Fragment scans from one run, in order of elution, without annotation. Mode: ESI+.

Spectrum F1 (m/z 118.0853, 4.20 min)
[90.900:205]
[118.087:999]

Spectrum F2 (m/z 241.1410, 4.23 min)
[98.060:47]
[137.096:116]
[163.156:122]
[164.078:114]
[185.151:124]
[223.198:126]
[225.150:134]
[241.138:999]

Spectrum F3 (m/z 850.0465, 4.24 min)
[137.060:84]
[147.118:64]
[165.052:73]
[165.949:83]
[166.029:75]
[178.094:78]
[179.068:53]
[207.063:65]
[221.130:50]
[243.127:55]
[246.158:63]
[246.919:64]
[248.921:54]
[287.173:80]
[305.148:61]
[309.119:51]
[311.185:52]
[337.940:74]
[339.123:54]
[353.220:62]
[359.960:71]
[381.248:57]
[396.080:50]
[433.934:55]
[451.956:54]
[493.302:66]
[507.256:62]
[565.345:53]
[583.975:69]
[619.318:50]
[655.965:63]
[675.983:151]
[807.938:144]
[808.005:999]
[809.000:137]
[850.042:325]

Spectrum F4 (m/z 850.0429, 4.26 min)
[143.069:83]
[161.058:46]
[179.068:50]
[181.048:47]
[199.115:72]
[208.068:47]
[209.158:47]
[254.975:57]
[265.161:51]
[266.007:50]
[271.092:79]
[271.196:60]
[275.126:71]
[287.151:60]
[299.930:126]
[306.213:56]
[331.204:148]
[337.110:47]
[363.242:43]
[370.960:56]
[387.339:43]
[395.116:76]
[415.226:46]
[455.290:71]
[463.775:70]
[500.982:46]
[543.952:87]
[563.967:100]
[604.218:46]
[675.973:141]
[677.990:81]
[702.233:49]
[733.413:53]
[808.004:999]
[808.997:272]
[850.038:387]

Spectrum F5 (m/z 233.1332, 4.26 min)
[105.070:112]
[107.968:114]
[191.084:199]
[203.089:143]
[204.095:160]
[205.101:160]
[217.137:172]
[230.001:107]
[233.129:999]

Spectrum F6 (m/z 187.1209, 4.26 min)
[95.084:524]
[111.021:774]
[142.065:662]
[163.112:999]

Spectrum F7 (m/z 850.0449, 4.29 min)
[95.082:64]
[177.088:81]
[184.973:78]
[191.149:57]
[209.095:75]
[237.963:56]
[263.185:94]
[274.155:60]
[278.179:51]
[291.957:55]
[327.109:60]
[331.204:56]
[348.975:94]
[359.149:60]
[362.918:50]
[368.987:60]
[393.251:84]
[417.084:73]
[447.170:55]
[451.962:59]
[455.233:102]
[487.154:53]
[533.232:59]
[536.339:57]
[543.969:57]
[563.986:81]
[565.399:61]
[566.084:65]
[583.974:59]
[632.398:65]
[675.974:194]
[694.986:55]
[789.977:53]
[808.007:999]
[809.000:159]
[850.044:629]

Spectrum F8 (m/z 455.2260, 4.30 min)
[107.082:68]
[125.091:63]
[140.061:55]
[161.097:90]
[175.079:69]
[175.132:50]
[199.064:67]
[203.073:69]
[211.092:160]
[211.155:89]
[231.115:55]
[239.087:133]
[239.126:260]
[245.135:47]
[261.161:85]
[267.124:56]
[281.135:74]
[282.132:44]
[298.096:55]
[313.202:42]
[396.189:40]
[404.164:69]
[415.039:108]
[419.249:91]
[439.260:64]
[452.245:46]
[453.274:103]
[455.229:999]

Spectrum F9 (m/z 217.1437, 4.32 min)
[97.098:59]
[111.045:91]
[127.074:48]
[154.092:46]
[171.136:70]
[183.104:90]
[189.113:65]
[199.128:46]
[217.146:999]

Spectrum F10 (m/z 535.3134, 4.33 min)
[165.050:59]
[177.046:65]
[177.110:95]
[203.129:78]
[210.072:79]
[245.914:62]
[250.146:79]
[251.117:62]
[265.168:78]
[279.184:75]
[291.173:93]
[299.080:93]
[315.162:93]
[329.115:131]
[331.095:78]
[333.196:70]
[335.011:69]
[335.173:75]
[336.182:79]
[347.172:75]
[349.095:53]
[351.182:56]
[354.197:73]
[355.158:75]
[377.225:70]
[384.233:79]
[393.239:76]
[396.219:72]
[417.227:63]
[489.263:59]
[516.296:56]
[516.362:57]
[517.312:119]
[532.359:57]
[533.303:121]
[535.307:999]

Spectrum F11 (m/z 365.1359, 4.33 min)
[113.059:196]
[167.069:199]
[167.116:153]
[169.074:119]
[183.105:184]
[191.077:126]
[195.101:112]
[208.185:143]
[231.158:95]
[249.116:92]
[251.128:112]
[258.088:68]
[271.180:85]
[275.135:133]
[285.119:148]
[290.198:29]
[327.177:119]
[349.202:90]
[355.144:126]
[363.189:145]
[363.230:279]
[365.138:999]

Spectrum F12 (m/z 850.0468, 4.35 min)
[133.099:80]
[158.960:71]
[193.080:71]
[209.076:66]
[211.159:89]
[227.927:107]
[240.142:63]
[245.143:72]
[245.933:150]
[247.156:60]
[248.138:66]
[269.146:60]
[299.937:146]
[299.966:65]
[309.124:80]
[317.169:69]
[321.922:84]
[322.948:77]
[359.952:146]
[368.986:75]
[405.232:79]
[419.244:65]
[543.796:80]
[543.987:90]
[563.963:67]
[563.990:79]
[566.132:67]
[592.153:80]
[636.389:79]
[656.975:64]
[675.985:472]
[676.999:61]
[695.994:64]
[807.998:999]
[809.010:214]
[850.049:443]

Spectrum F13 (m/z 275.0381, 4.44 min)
[80.948:191]
[123.021:999]
[125.134:168]
[175.149:77]
[199.030:840]
[199.209:25]
[200.040:125]
[201.027:136]
[213.079:164]
[217.100:120]
[219.143:139]
[258.259:152]
[273.175:127]
[275.041:722]

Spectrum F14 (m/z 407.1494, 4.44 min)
[99.044:140]
[113.026:201]
[131.074:145]
[142.079:140]
[150.134:162]
[181.046:187]
[181.124:109]
[190.230:56]
[192.087:45]
[241.039:123]
[248.140:95]
[285.172:31]
[293.206:62]
[317.210:151]
[345.068:101]
[347.221:193]
[359.219:101]
[388.246:123]
[405.234:215]
[407.149:999]

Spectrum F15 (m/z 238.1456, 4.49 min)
[109.100:879]
[163.074:999]
[164.078:723]
[189.165:913]
[191.177:758]

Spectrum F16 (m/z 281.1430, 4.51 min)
[95.090:63]
[97.105:117]
[129.092:51]
[134.099:53]
[137.131:47]
[155.143:999]
[156.154:104]
[180.148:50]
[185.084:37]
[197.194:56]
[201.053:51]
[202.118:25]
[205.119:49]
[209.180:67]
[217.164:60]
[218.077:26]
[226.101:45]
[237.215:38]
[241.214:50]
[251.183:39]
[263.208:39]
[265.217:41]
[279.197:53]

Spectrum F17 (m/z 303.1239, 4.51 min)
[99.121:96]
[113.137:91]
[148.988:999]
[150.984:91]
[166.999:160]
[199.169:46]
[219.135:70]
[219.217:47]
[241.149:91]
[259.251:88]
[285.165:49]
[303.128:408]

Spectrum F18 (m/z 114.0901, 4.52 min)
[113.962:82]
[114.091:999]

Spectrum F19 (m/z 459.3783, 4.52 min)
[118.087:98]
[145.103:323]
[149.132:117]
[183.113:220]
[209.085:160]
[209.117:423]
[215.143:129]
[224.145:172]
[233.144:98]
[242.206:158]
[255.151:201]
[256.203:31]
[265.181:98]
[278.051:55]
[306.156:129]
[317.219:96]
[320.296:115]
[338.309:260]
[356.316:999]
[357.021:43]
[357.317:237]
[385.286:115]
[403.250:136]
[403.301:117]
[414.190:72]
[422.271:112]
[425.255:146]
[439.225:57]
[442.191:124]
[443.319:62]
[457.298:53]
[459.378:789]

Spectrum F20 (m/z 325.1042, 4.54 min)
[147.087:182]
[152.956:117]
[167.074:109]
[187.154:62]
[201.122:144]
[291.037:104]
[323.181:122]
[325.108:999]

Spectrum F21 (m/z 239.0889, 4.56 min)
[99.118:68]
[137.127:99]
[163.077:108]
[221.129:68]
[221.219:74]
[222.041:80]
[239.089:999]

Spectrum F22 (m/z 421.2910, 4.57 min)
[126.055:126]
[145.050:128]
[154.122:123]
[208.125:72]
[262.110:128]
[277.168:94]
[279.178:132]
[300.181:25]
[333.140:69]
[348.270:47]
[350.139:60]
[351.146:97]
[351.173:123]
[355.098:99]
[362.220:121]
[369.159:65]
[403.262:90]
[419.188:63]
[419.273:222]
[421.289:999]

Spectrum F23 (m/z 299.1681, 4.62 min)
[124.117:618]
[125.130:604]
[181.088:894]
[239.239:802]
[239.995:197]
[257.248:999]
[258.251:789]
[273.143:762]
[275.265:578]
[279.232:158]
[280.260:276]

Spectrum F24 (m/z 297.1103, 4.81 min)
[89.058:479]
[135.040:105]
[135.113:397]
[149.147:345]
[150.136:240]
[156.143:461]
[173.130:315]
[184.988:286]
[233.230:327]
[245.161:333]
[249.078:257]
[255.236:82]
[257.249:999]
[261.187:257]
[262.252:181]
[275.256:310]
[277.215:280]
[279.243:286]

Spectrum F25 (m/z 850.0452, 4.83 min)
[153.094:21]
[175.989:30]
[229.915:24]
[245.939:32]
[264.942:24]
[282.956:24]
[299.925:42]
[319.939:30]
[348.975:23]
[431.932:24]
[451.971:34]
[523.947:30]
[543.961:52]
[563.965:52]
[583.967:34]
[584.969:26]
[655.969:26]
[675.983:178]
[697.027:22]
[808.005:999]
[809.008:188]
[810.003:22]
[850.050:323]

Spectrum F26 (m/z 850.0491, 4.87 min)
[125.060:26]
[225.936:35]
[227.924:77]
[228.917:33]
[237.946:24]
[245.938:37]
[247.899:26]
[249.905:28]
[250.912:25]
[291.934:26]
[299.164:246]
[317.934:24]
[319.931:49]
[321.142:71]
[321.932:29]
[322.151:33]
[358.936:29]
[359.943:35]
[388.993:26]
[391.933:38]
[409.977:31]
[431.945:32]
[432.937:30]
[451.946:38]
[452.936:49]
[471.960:35]
[543.968:95]
[563.976:52]
[583.969:31]
[635.965:38]
[655.970:42]
[675.982:153]
[695.980:39]
[808.000:999]
[809.008:157]
[850.052:332]

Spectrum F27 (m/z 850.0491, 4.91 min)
[164.955:23]
[171.041:21]
[175.988:35]
[197.950:23]
[208.145:31]
[226.997:29]
[227.932:33]
[230.929:23]
[233.154:20]
[237.934:24]
[257.133:22]
[299.925:52]
[319.939:35]
[320.910:50]
[329.121:29]
[411.960:31]
[431.936:44]
[449.957:23]
[450.932:22]
[451.953:66]
[456.948:29]
[500.999:26]
[541.948:22]
[543.964:92]
[563.961:29]
[564.976:39]
[583.963:46]
[656.971:31]
[675.979:184]
[676.982:25]
[695.973:20]
[739.495:21]
[808.003:999]
[809.010:204]
[810.011:22]
[850.048:542]

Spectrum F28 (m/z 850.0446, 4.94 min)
[175.989:41]
[212.908:21]
[227.928:22]
[245.933:26]
[247.935:24]
[248.917:57]
[319.934:48]
[359.945:42]
[367.937:20]
[369.945:23]
[371.931:23]
[389.942:26]
[431.952:44]
[523.942:23]
[543.961:41]
[561.993:21]
[563.966:36]
[583.959:37]
[635.944:28]
[655.971:42]
[675.989:132]
[676.987:51]
[693.985:29]
[808.001:999]
[809.012:136]
[848.435:24]
[850.044:334]

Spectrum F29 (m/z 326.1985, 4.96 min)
[83.085:25]
[85.063:23]
[93.064:20]
[95.047:27]
[98.983:859]
[99.044:26]
[99.080:31]
[105.060:21]
[117.073:22]
[123.080:20]
[124.145:28]
[163.067:23]
[174.993:999]
[176.988:52]
[183.175:160]
[193.002:65]
[201.183:113]
[223.126:21]
[237.180:25]
[251.000:832]
[252.003:61]
[252.198:25]
[252.999:57]
[265.241:29]
[309.179:24]
[309.204:31]

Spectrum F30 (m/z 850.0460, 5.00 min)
[231.905:22]
[245.935:34]
[268.929:21]
[298.927:23]
[299.920:41]
[317.932:34]
[319.941:34]
[339.944:23]
[409.949:22]
[419.970:20]
[431.947:54]
[451.956:34]
[523.958:44]
[543.959:66]
[563.970:58]
[583.987:47]
[635.973:29]
[655.984:48]
[657.013:24]
[675.986:151]
[677.010:26]
[695.993:42]
[771.235:24]
[789.992:31]
[808.005:999]
[808.998:191]
[850.055:320]

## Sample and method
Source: Homo sapiens
Instrument: maXis
Preparation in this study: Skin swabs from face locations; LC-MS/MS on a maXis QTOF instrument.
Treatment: Colgate facial cleanser
Time: day 14, 24 hours after use
Material: facial skin swab
Title: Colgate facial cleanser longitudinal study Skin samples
